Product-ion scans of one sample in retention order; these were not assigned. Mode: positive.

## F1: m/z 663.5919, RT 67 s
495.195 (14), 496.249 (5), 551.266 (61), 552.258 (26), 553.262 (3), 600.085 (2), 607.304 (100), 608.298 (32), 609.246 (4), 616.756 (4), 618.075 (3), 641.485 (2), 645.015 (2), 647.337 (3), 648.295 (3)

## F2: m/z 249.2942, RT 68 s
189.035 (100), 190.015 (6), 203.110 (3), 204.109 (4), 216.986 (11), 221.079 (3), 231.068 (20), 232.141 (5)

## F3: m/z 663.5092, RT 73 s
495.212 (16), 496.273 (3), 535.142 (3), 551.219 (56), 552.267 (17), 567.992 (2), 602.013 (2), 607.318 (100), 608.289 (38), 609.400 (5), 615.762 (2), 618.022 (3), 632.061 (2), 632.697 (3), 643.966 (3), 644.791 (5), 645.147 (3), 645.984 (4)

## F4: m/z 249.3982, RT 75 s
166.982 (2), 189.025 (100), 190.018 (15), 204.000 (3), 213.146 (2), 217.007 (16), 218.043 (2), 231.075 (27), 232.068 (4)

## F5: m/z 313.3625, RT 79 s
103.096 (12), 123.145 (19), 129.085 (16), 151.178 (10), 162.084 (12), 172.189 (25), 178.009 (18), 181.178 (12), 203.115 (9), 207.959 (10), 215.084 (12), 219.209 (17), 227.149 (13), 238.991 (19), 243.017 (35), 246.898 (27), 253.109 (19), 256.101 (19), 257.187 (13), 258.209 (13), 266.088 (29), 267.306 (50), 270.928 (17), 277.195 (40), 278.803 (30), 285.978 (21), 288.133 (11), 288.772 (13), 288.996 (17), 294.090 (45), 294.309 (17), 295.122 (65), 296.308 (100), 296.713 (11), 297.803 (29), 310.834 (17)

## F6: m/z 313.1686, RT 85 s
109.136 (70), 123.093 (59), 137.088 (22), 159.124 (23), 163.178 (39), 165.022 (11), 172.086 (11), 201.173 (13), 205.933 (44), 214.772 (40), 215.095 (12), 239.023 (17), 254.009 (13), 255.871 (15), 257.132 (39), 266.803 (17), 267.069 (38), 267.960 (17), 271.272 (15), 272.217 (11), 278.178 (12), 280.795 (30), 281.803 (26), 282.709 (21), 284.334 (15), 285.209 (17), 292.959 (18), 294.061 (24), 295.288 (27), 295.972 (29), 296.258 (100), 303.084 (35), 307.116 (11)

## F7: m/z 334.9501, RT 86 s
136.959 (3), 173.928 (6), 183.144 (2), 195.990 (3), 198.066 (4), 212.053 (3), 214.053 (2), 215.917 (4), 225.992 (10), 227.866 (3), 228.928 (2), 230.741 (3), 238.062 (7), 251.990 (4), 272.960 (4), 273.866 (3), 276.768 (3), 277.917 (3), 288.269 (2), 289.208 (2), 290.008 (4), 290.976 (3), 292.123 (4), 292.990 (2), 303.040 (100), 304.005 (24), 305.022 (4), 307.081 (3), 307.311 (3), 313.085 (5), 314.180 (3), 315.112 (10), 317.112 (8), 317.934 (4), 331.024 (2), 331.368 (3)

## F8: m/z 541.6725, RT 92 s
178.959 (53), 223.806 (41), 301.915 (41), 312.959 (54), 321.147 (51), 330.947 (63), 400.834 (61), 421.024 (41), 425.337 (40), 432.122 (60), 444.161 (55), 447.928 (49), 454.772 (46), 477.981 (90), 479.072 (77), 479.812 (57), 482.054 (48), 488.304 (55), 491.994 (41), 493.917 (39), 494.156 (56), 495.060 (51), 496.097 (66), 496.921 (100), 501.115 (58), 502.045 (66), 503.346 (65), 508.798 (61), 510.989 (46), 514.583 (41), 518.157 (59), 521.844 (38), 522.168 (90), 522.914 (55), 524.015 (56), 525.023 (55)

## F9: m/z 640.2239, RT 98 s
196.106 (100), 214.068 (41), 295.681 (15), 309.978 (19), 310.991 (20), 491.763 (19), 513.858 (21), 528.183 (21), 549.974 (22), 562.085 (17), 565.119 (17), 567.387 (24), 577.036 (26), 579.877 (19), 581.949 (19), 590.803 (33), 592.757 (16), 593.012 (17), 595.922 (19), 596.989 (22), 598.741 (16), 600.454 (19), 603.910 (21), 606.970 (20), 607.880 (24), 609.751 (34), 610.147 (16), 610.829 (22), 612.330 (15), 620.895 (52), 622.253 (19), 623.027 (19), 623.529 (16), 623.876 (30), 630.523 (22), 632.679 (20)

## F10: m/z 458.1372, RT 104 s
213.023 (19), 218.969 (35), 219.963 (23), 338.167 (58), 339.112 (20), 341.362 (22), 352.227 (32), 378.159 (21), 383.933 (26), 395.059 (30), 395.675 (18), 397.134 (21), 407.022 (20), 411.037 (25), 411.998 (26), 413.188 (58), 413.936 (32), 415.975 (23), 422.938 (25), 425.050 (100), 425.198 (26), 426.043 (38), 427.037 (17), 429.049 (49), 433.779 (32), 437.119 (29), 439.009 (64), 439.371 (23), 439.913 (64), 440.790 (21), 441.046 (38), 441.982 (32), 442.866 (45), 445.098 (20), 448.476 (20), 448.682 (26)

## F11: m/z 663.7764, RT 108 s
365.959 (3), 495.222 (13), 496.348 (3), 534.977 (3), 537.057 (2), 551.262 (65), 551.670 (2), 552.232 (15), 552.433 (3), 553.101 (2), 589.181 (2), 599.966 (3), 607.328 (100), 607.734 (2), 608.321 (48), 609.332 (8), 615.468 (2), 615.897 (2), 617.643 (2), 617.873 (5), 619.026 (4), 630.968 (2), 631.148 (3), 631.825 (3), 632.122 (4), 632.836 (2), 635.120 (4), 639.247 (2), 640.255 (4), 644.517 (3), 646.594 (3), 647.245 (5), 654.297 (2)

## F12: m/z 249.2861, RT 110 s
172.999 (2), 189.032 (100), 189.999 (3), 203.180 (2), 207.183 (2), 216.983 (13), 226.769 (2), 231.054 (16), 232.116 (6)

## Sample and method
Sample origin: Fungi
Acquired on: amaZon X
Preparation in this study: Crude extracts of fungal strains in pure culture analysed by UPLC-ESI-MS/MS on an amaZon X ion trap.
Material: crude extract of pure fungal culture
Method: UPLC-ESI-MS/MS, amaZon X
Setting: root endosphere isolate
Data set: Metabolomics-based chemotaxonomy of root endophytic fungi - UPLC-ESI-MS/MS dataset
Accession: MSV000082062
